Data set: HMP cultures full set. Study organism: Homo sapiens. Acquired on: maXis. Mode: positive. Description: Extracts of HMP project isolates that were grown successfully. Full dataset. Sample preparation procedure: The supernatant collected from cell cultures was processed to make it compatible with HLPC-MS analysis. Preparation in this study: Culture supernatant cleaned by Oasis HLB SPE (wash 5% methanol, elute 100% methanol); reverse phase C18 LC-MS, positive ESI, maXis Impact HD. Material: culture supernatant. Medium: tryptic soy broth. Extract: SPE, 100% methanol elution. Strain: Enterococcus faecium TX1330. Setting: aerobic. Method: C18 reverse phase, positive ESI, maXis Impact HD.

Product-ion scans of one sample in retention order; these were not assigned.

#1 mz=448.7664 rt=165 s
> 84.0361 | 356
> 86.0884 | 331
> 98.0517 | 60
> 101.0632 | 169
> 116.0638 | 1000
> 117.0642 | 95
> 120.0742 | 499
> 126.0499 | 120
> 171.1452 | 701
> 172.1502 | 43
> 195.1088 | 161
> 199.1407 | 296
> 214.1354 | 69
> 217.1302 | 291
> 226.1168 | 85
> 227.1007 | 256
> 229.1487 | 52
> 245.1259 | 133
> 278.1707 | 56
> 342.1808 | 307
> 344.1857 | 46
> 427.2708 | 62

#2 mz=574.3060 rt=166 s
> 86.0890 | 128
> 102.0470 | 113
> 110.0654 | 261
> 116.0643 | 1000
> 117.0671 | 102
> 169.1277 | 208
> 183.1453 | 101
> 187.1045 | 570
> 197.1241 | 101
> 211.1405 | 104
> 215.1012 | 114
> 215.1359 | 97
> 217.1310 | 116
> 223.1584 | 78
> 229.1544 | 218
> 244.1278 | 77
> 245.1145 | 103
> 326.2041 | 72
> 362.2085 | 164
> 473.2752 | 115
> 474.7443 | 131
> 572.3448 | 99

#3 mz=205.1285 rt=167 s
> 86.0948 | 57
> 117.0461 | 45
> 127.1041 | 64
> 134.0500 | 86
> 134.1006 | 55
> 145.8715 | 74
> 178.1152 | 537
> 188.0319 | 36
> 188.0654 | 167
> 196.1243 | 67
> 205.1286 | 1000

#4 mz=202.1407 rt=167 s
> 86.0890 | 1000
> 132.0968 | 807
> 156.1320 | 281
> 169.9185 | 62
> 174.0891 | 40

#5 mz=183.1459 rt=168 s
> 85.0568 | 172
> 156.1337 | 1000
> 157.1322 | 62
> 183.1466 | 292

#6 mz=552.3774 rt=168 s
> 86.0884 | 215
> 183.1462 | 248
> 211.1405 | 324
> 212.1451 | 49
> 215.1393 | 50
> 229.1526 | 1000
> 230.1557 | 138
> 324.2275 | 294
> 325.2305 | 53
> 326.2067 | 131
> 342.2386 | 89
> 439.2940 | 59
> 552.3793 | 869

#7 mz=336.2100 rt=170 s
> 86.0896 | 731
> 87.0914 | 141
> 94.9684 | 117
> 98.0486 | 181
> 116.0625 | 138
> 120.0750 | 1000
> 132.0943 | 513
> 165.0658 | 128
> 171.1450 | 325
> 183.1253 | 339
> 184.1068 | 148
> 195.1105 | 178
> 197.1240 | 107
> 199.1366 | 185
> 201.1210 | 144
> 296.1930 | 366
> 309.1323 | 124
> 310.1379 | 164
> 313.1354 | 107
> 314.1825 | 292
> 321.1406 | 111
> 331.1733 | 107

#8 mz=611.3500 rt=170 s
> 86.0877 | 173
> 101.0640 | 70
> 116.0636 | 50
> 120.0750 | 102
> 154.0820 | 54
> 169.1301 | 133
> 195.1110 | 77
> 197.1255 | 293
> 215.1357 | 127
> 217.1296 | 96
> 229.1520 | 249
> 230.1105 | 50
> 245.1124 | 1000
> 246.1130 | 113
> 295.1880 | 63
> 296.1969 | 104
> 342.1832 | 55
> 379.1962 | 60
> 395.2634 | 66
> 455.2673 | 82
> 492.2814 | 48
> 583.3231 | 102

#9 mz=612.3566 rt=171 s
> 86.0887 | 384
> 118.0800 | 313
> 120.0746 | 362
> 169.1304 | 400
> 171.1441 | 476
> 195.1090 | 307
> 197.1245 | 362
> 199.1410 | 551
> 215.1351 | 351
> 217.1318 | 350
> 227.1002 | 362
> 229.1539 | 446
> 245.1141 | 708
> 246.1316 | 229
> 287.1484 | 235
> 296.1964 | 238
> 298.2102 | 313
> 342.1815 | 245
> 344.1818 | 1000
> 464.2854 | 241
> 492.2831 | 334
> 583.3281 | 559

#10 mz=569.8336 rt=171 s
> 84.0723 | 198
> 86.0878 | 914
> 116.0660 | 235
> 132.0997 | 235
> 139.1175 | 247
> 169.1310 | 225
> 185.1624 | 217
> 195.1101 | 311
> 199.1041 | 185
> 213.0826 | 168
> 213.1557 | 170
> 215.1334 | 397
> 229.1525 | 963
> 230.1143 | 706
> 244.1330 | 240
> 245.1113 | 1000
> 246.1089 | 170
> 326.2066 | 230
> 342.1816 | 183
> 474.7436 | 304
> 475.2403 | 195
> 555.3381 | 170

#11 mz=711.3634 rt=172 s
> 86.0882 | 616
> 120.0734 | 387
> 171.1078 | 253
> 181.0941 | 517
> 195.1051 | 188
> 199.1054 | 628
> 217.1297 | 228
> 227.1006 | 337
> 245.1256 | 255
> 278.1492 | 274
> 280.1650 | 190
> 298.1740 | 538
> 323.1717 | 262
> 326.1732 | 195
> 331.1645 | 491
> 344.1821 | 726
> 345.1846 | 286
> 397.2425 | 282
> 428.2133 | 1000
> 496.3168 | 303
> 498.2634 | 202
> 673.3383 | 205

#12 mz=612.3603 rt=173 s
> 86.0882 | 807
> 120.0735 | 490
> 136.0710 | 439
> 147.0767 | 250
> 167.0753 | 269
> 171.1439 | 476
> 174.0620 | 316
> 197.1265 | 292
> 199.1421 | 717
> 217.1158 | 344
> 227.1037 | 274
> 230.1099 | 1000
> 244.1285 | 330
> 245.1153 | 495
> 275.1120 | 302
> 296.1940 | 250
> 298.2071 | 481
> 342.1794 | 358
> 344.1845 | 486
> 456.2682 | 349
> 583.3232 | 613
> 610.2875 | 363

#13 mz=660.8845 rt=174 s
> 86.0877 | 112
> 120.0748 | 70
> 169.1303 | 254
> 197.1262 | 196
> 199.1050 | 117
> 215.1362 | 50
> 217.1314 | 74
> 227.1016 | 219
> 228.1006 | 52
> 229.1163 | 113
> 229.1511 | 61
> 245.1141 | 90
> 247.1300 | 57
> 296.1978 | 200
> 297.1982 | 66
> 342.1790 | 106
> 344.1815 | 1000
> 345.1851 | 183
> 395.2646 | 139
> 425.2657 | 101
> 455.2692 | 65
> 583.3245 | 143

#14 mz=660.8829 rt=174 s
> 86.0883 | 123
> 116.0654 | 96
> 120.0743 | 140
> 169.1285 | 137
> 197.1240 | 165
> 199.1028 | 81
> 217.1287 | 105
> 227.1019 | 284
> 229.1139 | 96
> 229.1525 | 91
> 230.1146 | 96
> 245.1104 | 326
> 296.1977 | 237
> 326.2078 | 89
> 342.1802 | 83
> 344.1807 | 1000
> 345.1799 | 107
> 395.2654 | 146
> 425.2706 | 113
> 455.2677 | 107
> 583.3275 | 163
> 584.3344 | 99

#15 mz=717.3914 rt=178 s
> 86.0878 | 325
> 120.0728 | 354
> 159.0856 | 179
> 169.1282 | 259
> 215.1348 | 234
> 229.0611 | 153
> 229.1520 | 296
> 245.1128 | 1000
> 268.1542 | 219
> 292.1237 | 172
> 310.1405 | 153
> 342.1626 | 226
> 344.1861 | 281
> 381.2075 | 277
> 391.2356 | 204
> 508.2779 | 485
> 579.3563 | 150
> 581.0781 | 164
> 583.3302 | 380
> 584.3544 | 197
> 607.3438 | 226
> 681.3495 | 146

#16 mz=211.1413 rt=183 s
> 81.0212 | 22
> 86.0883 | 112
> 97.0942 | 31
> 98.0521 | 36
> 100.0682 | 33
> 114.0816 | 37
> 126.1241 | 30
> 127.0698 | 22
> 136.0058 | 24
> 138.1219 | 44
> 139.1209 | 23
> 146.0906 | 24
> 147.0945 | 34
> 158.0455 | 31
> 163.0116 | 22
> 172.0527 | 25
> 183.1482 | 42
> 188.0735 | 25
> 194.1139 | 45
> 197.0961 | 26
> 199.9889 | 25
> 211.1419 | 1000

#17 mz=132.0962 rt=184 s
> 84.0068 | 78
> 86.0874 | 1000
> 87.0925 | 126
> 113.9614 | 108
> 116.0651 | 72
> 132.0987 | 280

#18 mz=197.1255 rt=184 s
> 84.0716 | 49
> 98.9669 | 52
> 100.0666 | 54
> 115.9462 | 34
> 141.1290 | 52
> 152.0915 | 36
> 163.0696 | 49
> 169.1292 | 157
> 193.0074 | 45
> 197.1250 | 1000

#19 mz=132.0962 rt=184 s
> 86.0889 | 1000
> 87.0151 | 70
> 87.0899 | 50
> 99.0360 | 70
> 113.9572 | 160
> 132.0946 | 189

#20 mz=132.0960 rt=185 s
> 86.0876 | 1000
> 87.0926 | 96
> 96.0064 | 83
> 116.0656 | 61
> 120.0214 | 103
> 122.0194 | 80
> 128.9438 | 74
> 132.0964 | 272

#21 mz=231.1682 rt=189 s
> 85.0519 | 63
> 86.0892 | 1000
> 94.0564 | 66
> 118.0803 | 123
> 124.0753 | 66
> 129.0955 | 138
> 157.0528 | 75
> 167.1053 | 77
> 167.1452 | 57
> 170.0129 | 63
> 175.1204 | 69
> 181.0936 | 63
> 182.0968 | 54
> 184.1301 | 192
> 184.1653 | 60
> 189.1227 | 63
> 198.1480 | 57
> 210.9525 | 63
> 214.1416 | 97
> 218.9981 | 89
> 222.0317 | 54
> 231.1694 | 183

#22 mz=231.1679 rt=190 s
> 77.0286 | 94
> 83.0720 | 55
> 84.0348 | 62
> 85.0566 | 78
> 86.0891 | 1000
> 132.1004 | 91
> 143.1099 | 72
> 171.0261 | 107
> 171.1535 | 91
> 181.0955 | 134
> 185.1568 | 101
> 187.0111 | 72
> 188.9653 | 72
> 190.9557 | 52
> 203.1124 | 46
> 204.0273 | 75
> 209.1490 | 75
> 211.1415 | 55
> 214.1084 | 75
> 231.1683 | 212

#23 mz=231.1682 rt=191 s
> 83.0123 | 71
> 86.0879 | 1000
> 99.0793 | 77
> 116.0632 | 68
> 132.0975 | 410
> 133.0991 | 123
> 141.0219 | 106
> 151.9376 | 68
> 168.1357 | 68
> 172.9437 | 55
> 185.0080 | 68
> 185.1658 | 113
> 188.0544 | 71
> 190.9548 | 65
> 191.1028 | 77
> 193.0579 | 61
> 193.9927 | 58
> 211.1444 | 100
> 213.1622 | 68
> 217.0144 | 58
> 231.1686 | 252

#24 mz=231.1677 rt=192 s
> 84.0409 | 97
> 86.0888 | 1000
> 98.9765 | 100
> 99.0737 | 94
> 124.9800 | 43
> 132.0979 | 301
> 155.0713 | 67
> 184.1110 | 85
> 184.1700 | 146
> 188.0682 | 73
> 204.0172 | 67
> 209.0329 | 52
> 212.1093 | 64
> 231.1673 | 115

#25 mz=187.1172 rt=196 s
> 81.0523 | 79
> 105.9198 | 55
> 118.0611 | 86
> 125.0775 | 82
> 141.0948 | 106
> 145.1011 | 79
> 147.0577 | 65
> 154.9596 | 106
> 159.1227 | 75
> 162.9697 | 116
> 166.0684 | 106
> 166.1430 | 48
> 169.0334 | 68
> 170.0715 | 99
> 173.0772 | 75
> 178.2129 | 38
> 183.0244 | 99
> 183.9713 | 79
> 187.1189 | 1000

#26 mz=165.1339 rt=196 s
> 82.0570 | 553
> 84.9501 | 55
> 95.0817 | 130
> 96.0743 | 494
> 97.0823 | 71
> 108.0465 | 99
> 111.1118 | 719
> 120.0742 | 261
> 121.0734 | 71
> 123.0371 | 103
> 123.0953 | 130
> 128.0170 | 115
> 129.0570 | 95
> 133.9779 | 51
> 138.0202 | 63
> 138.1212 | 1000
> 139.1242 | 514
> 141.0722 | 138
> 150.0739 | 87
> 153.0814 | 99
> 162.0033 | 170
> 165.1373 | 103

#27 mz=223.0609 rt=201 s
> 84.0661 | 197
> 118.0327 | 197
> 120.0734 | 364
> 140.0564 | 174
> 154.0429 | 189
> 159.9690 | 477
> 163.0362 | 174
> 169.0284 | 303
> 176.0815 | 333
> 181.9736 | 159
> 182.9879 | 167
> 195.0169 | 167
> 195.9979 | 220
> 196.0554 | 212
> 198.1389 | 258
> 200.9760 | 129
> 206.0283 | 265
> 207.0269 | 682
> 209.0104 | 833
> 221.0232 | 144
> 223.0594 | 1000

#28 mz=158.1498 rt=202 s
> 102.0831 | 194
> 131.0671 | 50
> 144.9628 | 76
> 158.1505 | 1000

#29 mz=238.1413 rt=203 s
> 74.9221 | 42
> 77.0304 | 44
> 91.0467 | 46
> 95.0425 | 53
> 103.0263 | 42
> 119.0786 | 48
> 120.0753 | 42
> 124.9861 | 44
> 136.1074 | 79
> 137.0832 | 57
> 137.0948 | 48
> 138.0466 | 48
> 148.0686 | 223
> 149.0683 | 66
> 166.0756 | 46
> 178.1188 | 1000
> 179.1216 | 87
> 192.0647 | 59
> 238.1412 | 969

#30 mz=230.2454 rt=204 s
> 86.0861 | 108
> 96.0797 | 47
> 112.1156 | 70
> 138.0826 | 49
> 170.0096 | 43
> 175.1053 | 22
> 181.0915 | 145
> 211.1158 | 41
> 212.2362 | 55
> 213.0086 | 33
> 213.2452 | 74
> 216.0836 | 51
> 227.0978 | 55
> 230.2470 | 1000

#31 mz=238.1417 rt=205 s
> 109.0554 | 124
> 109.0937 | 135
> 119.0785 | 146
> 121.0822 | 53
> 123.0752 | 40
> 136.1073 | 209
> 137.1059 | 44
> 148.0691 | 102
> 160.1084 | 42
> 162.0896 | 42
> 167.0933 | 56
> 177.0929 | 71
> 178.1173 | 1000
> 179.0635 | 46
> 214.8458 | 44
> 225.0643 | 56
> 238.1405 | 995

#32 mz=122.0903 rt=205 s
> 105.0623 | 1000
> 106.0661 | 131
> 122.0914 | 201

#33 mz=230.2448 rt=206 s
> 86.0902 | 233
> 102.0916 | 89
> 104.0434 | 79
> 115.9698 | 85
> 127.1047 | 102
> 130.9298 | 98
> 133.0943 | 79
> 151.9947 | 69
> 153.0225 | 66
> 167.9374 | 75
> 170.9047 | 72
> 176.1457 | 85
> 183.1083 | 92
> 186.0852 | 66
> 187.2331 | 82
> 194.1564 | 108
> 195.0163 | 66
> 203.0717 | 85
> 207.0471 | 233
> 222.0206 | 59
> 228.0027 | 111
> 230.2478 | 1000

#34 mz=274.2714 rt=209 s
> 88.0685 | 74
> 132.0962 | 59
> 144.9508 | 32
> 157.0944 | 34
> 172.0384 | 52
> 181.0995 | 25
> 228.2252 | 52
> 230.1330 | 31
> 238.9600 | 65
> 246.9648 | 36
> 250.9294 | 32
> 254.2532 | 38
> 255.2489 | 122
> 257.2297 | 34
> 258.2336 | 27
> 267.0944 | 32
> 272.2501 | 41
> 274.2727 | 1000

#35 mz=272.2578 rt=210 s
> 82.0158 | 306
> 88.0686 | 235
> 99.9782 | 188
> 116.9909 | 235
> 126.0207 | 306
> 139.0571 | 294
> 174.8728 | 165
> 191.1730 | 329
> 205.0144 | 353
> 211.1488 | 294
> 213.0284 | 282
> 217.0074 | 271
> 226.9980 | 200
> 254.2429 | 1000
> 255.2550 | 224
> 256.2645 | 224
> 257.0496 | 365
> 272.2604 | 635

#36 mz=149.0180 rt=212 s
> 84.0346 | 53
> 85.0189 | 46
> 102.0508 | 43
> 105.0482 | 37
> 121.0199 | 121
> 121.0397 | 41
> 121.0789 | 39
> 122.0220 | 39
> 132.0000 | 30
> 134.0268 | 34
> 144.9916 | 52
> 149.0186 | 1000

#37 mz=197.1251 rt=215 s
> 124.1071 | 54
> 134.9859 | 56
> 136.9240 | 62
> 139.0006 | 82
> 151.9725 | 28
> 154.0708 | 136
> 169.1135 | 54
> 188.0498 | 44
> 197.1257 | 1000

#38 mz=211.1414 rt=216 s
> 84.9517 | 36
> 86.0868 | 107
> 98.0550 | 59
> 104.0454 | 25
> 114.0865 | 21
> 125.9673 | 18
> 130.0545 | 22
> 138.1263 | 32
> 153.0614 | 28
> 154.0744 | 45
> 156.0176 | 25
> 161.9992 | 23
> 165.0942 | 13
> 166.0539 | 19
> 180.0702 | 36
> 182.1066 | 26
> 183.1470 | 25
> 184.1563 | 27
> 195.1197 | 27
> 196.0951 | 31
> 198.9999 | 30
> 211.1416 | 1000

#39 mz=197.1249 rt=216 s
> 98.0537 | 188
> 112.0210 | 97
> 123.0713 | 58
> 124.1075 | 76
> 137.0391 | 52
> 152.0982 | 45
> 154.0917 | 97
> 165.9896 | 76
> 169.1401 | 64
> 174.9591 | 91
> 180.9957 | 70
> 197.1246 | 1000

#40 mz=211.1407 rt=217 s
> 86.0899 | 163
> 98.0525 | 60
> 111.0800 | 23
> 114.0823 | 39
> 135.1061 | 37
> 138.1212 | 63
> 151.0704 | 21
> 154.0711 | 23
> 164.1043 | 42
> 168.1309 | 51
> 179.0826 | 36
> 179.1306 | 44
> 183.1459 | 62
> 186.9786 | 63
> 187.0790 | 23
> 193.0537 | 18
> 193.1548 | 20
> 196.0734 | 48
> 200.0387 | 34
> 211.1425 | 1000

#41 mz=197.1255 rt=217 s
> 88.9398 | 77
> 98.0509 | 61
> 124.1022 | 45
> 125.9589 | 74
> 131.9440 | 112
> 154.0726 | 59
> 155.0749 | 80
> 158.9335 | 43
> 169.1286 | 136
> 172.9689 | 48
> 176.9355 | 66
> 197.1235 | 1000

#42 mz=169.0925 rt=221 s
> 81.0627 | 70
> 82.0570 | 67
> 98.0526 | 70
> 111.0723 | 90
> 126.0799 | 101
> 141.0957 | 64
> 154.0544 | 84
> 169.0955 | 1000

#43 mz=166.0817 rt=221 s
> 82.0542 | 103
> 84.9503 | 415
> 102.9725 | 154
> 103.0470 | 126
> 104.0579 | 142
> 112.9567 | 79
> 120.0733 | 1000
> 121.0665 | 75
> 125.0625 | 43
> 125.9812 | 186
> 131.0359 | 119
> 132.0503 | 170
> 139.1082 | 75
> 143.9823 | 103
> 148.0731 | 123
> 151.0369 | 158
> 153.9889 | 123
> 162.0005 | 51
> 166.0832 | 348

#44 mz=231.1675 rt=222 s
> 86.0874 | 1000
> 87.0874 | 278
> 117.0675 | 81
> 140.9855 | 137
> 159.9822 | 98
> 170.9995 | 132
> 181.0954 | 73
> 189.0477 | 111
> 191.0241 | 124
> 213.0177 | 120
> 225.0563 | 64
> 229.1465 | 85
> 231.1678 | 303

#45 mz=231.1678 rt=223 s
> 85.0612 | 77
> 86.0665 | 80
> 86.0882 | 1000
> 87.0907 | 195
> 118.0656 | 53
> 127.0305 | 86
> 151.9724 | 74
> 161.9990 | 53
> 195.0912 | 80
> 198.0826 | 62
> 202.0145 | 92
> 209.0976 | 109
> 213.1576 | 50
> 225.0660 | 68
> 231.1678 | 355

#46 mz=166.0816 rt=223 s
> 84.9519 | 1000
> 120.0734 | 678
> 120.9755 | 104
> 121.0748 | 54
> 131.0447 | 134
> 143.9904 | 104
> 162.0023 | 79
> 162.9962 | 94
> 166.0845 | 208

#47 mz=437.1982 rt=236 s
> 86.0884 | 20
> 112.9667 | 16
> 136.0702 | 127
> 137.0803 | 22
> 169.1288 | 15
> 203.1013 | 202
> 204.1047 | 65
> 207.1112 | 28
> 216.0944 | 18
> 218.0756 | 26
> 235.0829 | 16
> 263.0851 | 15
> 283.0840 | 22
> 294.1053 | 15
> 320.1041 | 16
> 332.0332 | 25
> 353.6552 | 27
> 356.0710 | 21
> 358.2287 | 18
> 378.9629 | 23
> 414.8271 | 15
> 437.1947 | 1000

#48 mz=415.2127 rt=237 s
> 107.0805 | 89
> 119.0793 | 1000
> 120.0799 | 124
> 129.0461 | 48
> 135.0762 | 179
> 147.0600 | 42

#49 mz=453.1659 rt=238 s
> 154.9874 | 92
> 174.0722 | 161
> 176.0287 | 143
> 181.0913 | 124
> 181.9589 | 115
> 185.0221 | 115
> 189.0926 | 120
> 207.9882 | 152
> 216.9913 | 92
> 228.1046 | 101
> 242.0495 | 106
> 252.0827 | 115
> 253.1575 | 97
> 255.0022 | 111
> 271.0337 | 134
> 303.0892 | 115
> 319.0661 | 184
> 336.9004 | 106
> 396.9615 | 129
> 398.0051 | 111
> 399.0323 | 101
> 453.1643 | 1000

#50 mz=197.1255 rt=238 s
> 74.9199 | 47
> 84.9501 | 88
> 96.0426 | 78
> 98.0486 | 71
> 100.0689 | 169
> 119.0075 | 88
> 123.0825 | 95
> 125.9567 | 98
> 138.1298 | 75
> 141.0794 | 78
> 141.9757 | 71
> 154.0668 | 54
> 163.1423 | 47
> 164.9472 | 88
> 169.1229 | 105
> 173.0817 | 163
> 197.1264 | 1000

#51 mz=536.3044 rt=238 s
> 83.0436 | 115
> 95.0822 | 106
> 103.0113 | 94
> 105.0632 | 724
> 119.0800 | 868
> 122.0903 | 1000
> 123.0927 | 243
> 129.0555 | 111
> 217.0797 | 111
> 250.9285 | 115
> 264.0130 | 106
> 268.1006 | 128
> 357.0785 | 119
> 369.1210 | 106
> 370.0263 | 102
> 410.7645 | 149
> 415.2184 | 119
> 416.2254 | 123
> 419.0249 | 111
> 467.0322 | 111
> 476.8241 | 98
> 496.6666 | 106

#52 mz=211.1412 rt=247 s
> 84.9514 | 74
> 86.0899 | 184
> 91.9496 | 34
> 98.0537 | 103
> 114.0850 | 27
> 126.0597 | 35
> 148.9410 | 39
> 154.0685 | 43
> 160.9839 | 60
> 166.0596 | 43
> 185.1639 | 23
> 194.0777 | 32
> 211.1407 | 1000

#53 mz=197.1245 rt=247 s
> 98.0526 | 52
> 124.1057 | 124
> 141.1295 | 43
> 148.0617 | 64
> 151.1094 | 48
> 151.9789 | 50
> 153.0595 | 45
> 154.0683 | 107
> 156.1649 | 52
> 161.9902 | 57
> 169.1341 | 69
> 172.9456 | 52
> 197.1262 | 1000

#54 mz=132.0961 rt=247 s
> 86.0891 | 1000
> 92.8915 | 76
> 98.9686 | 91
> 116.0609 | 199
> 132.0933 | 373

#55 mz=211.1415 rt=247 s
> 84.0351 | 29
> 86.0886 | 113
> 98.0492 | 34
> 114.0820 | 76
> 117.9916 | 36
> 125.9792 | 29
> 138.1210 | 23
> 143.9826 | 33
> 154.0425 | 29
> 155.0750 | 24
> 156.0672 | 34
> 171.1108 | 36
> 176.0246 | 34
> 183.1447 | 55
> 197.0078 | 32
> 211.1401 | 1000

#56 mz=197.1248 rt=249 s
> 100.0730 | 92
> 124.1020 | 57
> 154.0568 | 152
> 155.0718 | 41
> 168.0715 | 67
> 169.1307 | 83
> 188.9714 | 51
> 195.1147 | 67
> 197.1255 | 1000

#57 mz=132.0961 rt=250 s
> 86.0899 | 1000
> 90.9438 | 93
> 99.9790 | 113
> 120.9721 | 142
> 123.0723 | 130
> 132.0985 | 324

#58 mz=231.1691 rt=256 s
> 84.9511 | 63
> 86.0890 | 1000
> 87.0918 | 169
> 126.0603 | 75
> 129.0976 | 83
> 149.9360 | 75
> 160.0005 | 94
> 175.0231 | 67
> 182.0983 | 75
> 193.0661 | 75
> 195.0160 | 51
> 210.9111 | 110
> 214.9979 | 110

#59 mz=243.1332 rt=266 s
> 99.0541 | 92
> 120.0759 | 97
> 130.0443 | 120
> 181.0936 | 207
> 197.0076 | 88
> 197.9985 | 106
> 199.0015 | 51
> 204.9452 | 88
> 220.9120 | 138
> 221.0080 | 83
> 231.9520 | 134
> 237.0349 | 83
> 243.1325 | 1000

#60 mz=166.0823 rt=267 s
> 78.0274 | 82
> 84.9504 | 446
> 102.9655 | 125
> 108.0337 | 41
> 120.0742 | 1000
> 122.0565 | 68
> 124.0815 | 82
> 125.8574 | 76
> 125.9807 | 57
> 126.0468 | 60
> 143.9926 | 62
> 147.1089 | 62
> 149.0083 | 84
> 162.0007 | 43
> 163.0513 | 228
> 166.0843 | 84

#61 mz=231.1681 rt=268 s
> 85.0928 | 59
> 86.0885 | 1000
> 87.0879 | 78
> 118.0767 | 131
> 176.0179 | 61
> 212.9135 | 45
> 231.1705 | 166

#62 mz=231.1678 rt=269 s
> 86.0875 | 1000
> 87.0908 | 77
> 109.0694 | 106
> 109.9337 | 94
> 111.8572 | 45
> 124.0323 | 102
> 139.8721 | 69
> 146.9917 | 89
> 177.0961 | 98
> 183.9575 | 130
> 184.0400 | 118
> 184.1365 | 122
> 197.9858 | 89
> 202.9915 | 73
> 205.9939 | 118
> 212.1325 | 126
> 215.0939 | 94
> 215.9156 | 110
> 219.9443 | 102
> 221.0694 | 134
> 224.9352 | 89
> 229.1963 | 81

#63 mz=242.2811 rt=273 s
> 120.0726 | 91
> 137.0384 | 115
> 144.0193 | 107
> 148.8973 | 58
> 154.0713 | 62
> 181.0705 | 132
> 183.9859 | 78
> 193.0001 | 169
> 210.0158 | 123
> 211.0163 | 99
> 215.0235 | 58
> 220.0762 | 148
> 223.1319 | 66
> 242.2819 | 1000
